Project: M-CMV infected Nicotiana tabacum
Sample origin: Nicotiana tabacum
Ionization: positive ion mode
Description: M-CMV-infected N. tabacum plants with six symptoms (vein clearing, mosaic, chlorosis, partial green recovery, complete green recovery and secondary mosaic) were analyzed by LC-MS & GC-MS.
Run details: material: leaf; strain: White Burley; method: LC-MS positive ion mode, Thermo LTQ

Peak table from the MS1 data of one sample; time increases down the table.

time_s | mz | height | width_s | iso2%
173 | 441.0 | 1.0e4 | 3 | -
174 | 209.2 | 3.0e4 | 2 | -
174 | 178.1 | 2.4e4 | 3 | -
174 | 373.3 | 1.8e4 | 2 | -
174 | 523.0 | 1.4e4 | 3 | -
174 | 368.1 | 1.2e4 | 2 | -
174 | 393.5 | 1.2e4 | 2 | -
174 | 419.6 | 8.7e3 | 2 | -
174 | 222.1 | 3.1e4 | 2 | -
174 | 227.2 | 1.3e4 | 5 | -
174 | 699.6 | 1.2e4 | 2 | -
174 | 395.2 | 1.2e4 | 10 | -
174 | 291.1 | 1.1e4 | 3 | -
174 | 380.0 | 9.0e3 | 2 | -
174 | 243.2 | 8.8e3 | 4 | -
174 | 230.2 | 8.6e3 | 15 | -
174 | 317.3 | 4.8e4 | 2 | -
174 | 218.1 | 2.2e4 | 8 | -
174 | 331.3 | 1.6e4 | 2 | -
174 | 326.2 | 1.4e4 | 2 | -
174 | 311.3 | 1.2e4 | 4 | -
174 | 790.4 | 1.1e4 | 2 | -
174 | 602.5 | 1.0e4 | 2 | -
175 | 506.2 | 1.8e4 | 2 | -
175 | 321.3 | 1.1e4 | 3 | -
176 | 303.5 | 2.4e4 | 5 | -
176 | 194.1 | 1.8e4 | 13 | -
176 | 579.2 | 1.4e4 | 4 | -
176 | 240.1 | 1.4e4 | 4 | -
176 | 260.1 | 1.2e4 | 4 | -
176 | 782.3 | 1.2e4 | 5 | -
176 | 593.0 | 8.5e3 | 4 | -
176 | 445.3 | 4.2e4 | 2 | 23
176 | 423.2 | 4.0e4 | 3 | -
176 | 215.2 | 2.3e4 | 4 | -
176 | 413.4 | 8.9e3 | 4 | -
177 | 360.2 | 3.5e4 | 2 | -
177 | 404.1 | 2.7e4 | 2 | -
177 | 506.1 | 2.2e4 | 2 | -
177 | 451.2 | 9.4e3 | 2 | -
177 | 431.4 | 9.2e3 | 3 | -
177 | 462.7 | 9.2e3 | 4 | -
178 | 212.2 | 1.8e4 | 2 | -
178 | 450.3 | 1.4e4 | 1 | -
178 | 462.0 | 1.3e4 | 5 | -
178 | 251.2 | 1.0e4 | 3 | -
178 | 296.1 | 9.9e3 | 5 | -
178 | 354.3 | 8.8e3 | 4 | -
178 | 216.2 | 2.6e4 | 2 | -
178 | 521.2 | 1.4e4 | 3 | -
178 | 702.4 | 9.5e3 | 5 | -
178 | 541.4 | 9.3e3 | 2 | -
179 | 431.3 | 5.3e4 | 2 | -
179 | 523.1 | 3.9e4 | 2 | -
179 | 316.5 | 3.0e4 | 2 | -
179 | 319.0 | 2.8e4 | 2 | -
179 | 275.5 | 2.6e4 | 2 | -
179 | 318.3 | 2.3e4 | 3 | -
179 | 787.1 | 2.1e4 | 2 | -
179 | 785.1 | 2.0e4 | 2 | -
179 | 525.2 | 1.7e4 | 3 | -
179 | 359.4 | 1.6e4 | 4 | -
179 | 757.9 | 1.2e4 | 3 | -
179 | 588.0 | 1.1e4 | 3 | -
179 | 574.1 | 1.1e4 | 3 | -
179 | 545.4 | 1.1e4 | 1 | -
179 | 546.3 | 1.1e4 | 2 | -
179 | 602.1 | 1.1e4 | 2 | -
179 | 610.2 | 1.0e4 | 3 | -
179 | 652.2 | 1.0e4 | 2 | -
179 | 575.1 | 9.2e3 | 3 | -
179 | 481.3 | 9.2e3 | 4 | -
179 | 561.3 | 9.0e3 | 2 | -
179 | 576.0 | 8.9e3 | 3 | -
179 | 510.3 | 8.7e3 | 3 | -
179 | 523.7 | 5.2e4 | 3 | -
179 | 522.1 | 3.8e4 | 3 | -
179 | 317.1 | 3.1e4 | 3 | -
179 | 486.2 | 2.8e4 | 3 | -
179 | 626.8 | 2.2e4 | 3 | -
179 | 277.2 | 2.0e4 | 2 | -
179 | 629.0 | 1.9e4 | 3 | -
179 | 274.3 | 1.9e4 | 3 | -
179 | 314.3 | 1.5e4 | 2 | -
179 | 630.0 | 1.4e4 | 3 | -
179 | 238.1 | 1.3e4 | 4 | -
179 | 597.2 | 1.3e4 | 3 | -
179 | 633.9 | 1.2e4 | 2 | -
179 | 480.2 | 1.1e4 | 3 | -
179 | 538.0 | 1.1e4 | 3 | -
179 | 567.2 | 1.1e4 | 3 | -
179 | 440.6 | 1.0e4 | 3 | -
179 | 790.0 | 9.7e3 | 2 | -
179 | 343.3 | 9.6e3 | 3 | -
179 | 590.0 | 9.0e3 | 5 | -
179 | 513.0 | 8.9e3 | 3 | -
179 | 400.4 | 8.6e3 | 4 | -
180 | 315.4 | 1.7e4 | 3 | -
180 | 253.3 | 1.3e4 | 3 | -
180 | 504.3 | 1.2e4 | 4 | -
